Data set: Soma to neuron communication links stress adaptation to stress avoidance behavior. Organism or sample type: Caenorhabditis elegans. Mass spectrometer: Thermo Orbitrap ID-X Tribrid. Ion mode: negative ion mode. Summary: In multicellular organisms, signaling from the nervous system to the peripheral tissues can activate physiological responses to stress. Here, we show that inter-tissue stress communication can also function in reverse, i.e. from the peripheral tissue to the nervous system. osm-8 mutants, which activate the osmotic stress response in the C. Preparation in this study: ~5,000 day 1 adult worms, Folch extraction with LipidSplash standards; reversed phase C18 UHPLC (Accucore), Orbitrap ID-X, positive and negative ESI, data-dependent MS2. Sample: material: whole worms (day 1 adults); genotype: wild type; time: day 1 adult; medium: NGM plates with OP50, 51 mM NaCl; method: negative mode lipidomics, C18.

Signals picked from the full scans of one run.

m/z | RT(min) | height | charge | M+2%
389.2176 | 4.82 | 1.3e5 | - | -
876.5378 | 4.82 | 1.1e5 | 1 | -
334.1587 | 4.82 | 7.7e4 | - | -
353.1966 | 4.82 | 7.6e4 | - | -
349.1863 | 4.82 | 5.9e4 | - | -
800.4711 | 4.82 | 4.8e4 | - | -
495.1724 | 4.85 | 4.2e5 | - | -
431.1927 | 4.85 | 2.3e5 | - | -
917.5363 | 4.85 | 2.0e5 | - | -
269.1029 | 4.85 | 1.6e5 | - | -
303.1447 | 4.85 | 1.5e5 | - | -
493.2651 | 4.85 | 1.4e5 | - | -
497.4207 | 4.85 | 1.3e5 | - | -
449.2388 | 4.85 | 1.3e5 | - | -
391.1605 | 4.85 | 1.2e5 | - | -
443.2646 | 4.85 | 1.1e5 | - | -
473.2023 | 4.85 | 8.5e4 | - | -
274.1376 | 4.85 | 7.7e4 | - | -
393.2124 | 4.85 | 7.7e4 | - | -
808.4766 | 4.85 | 7.6e4 | - | -
301.0928 | 4.85 | 6.8e4 | - | -
890.5750 | 4.85 | 6.7e4 | - | -
429.2857 | 4.85 | 6.3e4 | - | -
575.3431 | 4.85 | 6.3e4 | - | -
559.3119 | 4.85 | 6.1e4 | - | -
315.2175 | 4.85 | 5.3e4 | - | -
551.3072 | 4.85 | 4.7e4 | - | -
273.0978 | 4.87 | 4.7e5 | 1 | -
386.3273 | 4.87 | 4.5e5 | - | -
419.2386 | 4.87 | 4.4e5 | - | -
345.1551 | 4.87 | 3.9e5 | 1 | -
403.1968 | 4.87 | 2.5e5 | - | -
453.3945 | 4.87 | 2.3e5 | - | -
484.2127 | 4.87 | 2.0e5 | - | -
275.1135 | 4.87 | 1.8e5 | - | -
581.1911 | 4.87 | 1.8e5 | - | -
299.1862 | 4.87 | 1.6e5 | - | -
361.1499 | 4.87 | 1.6e5 | - | -
321.1552 | 4.87 | 1.5e5 | - | -
413.2200 | 4.87 | 1.5e5 | - | -
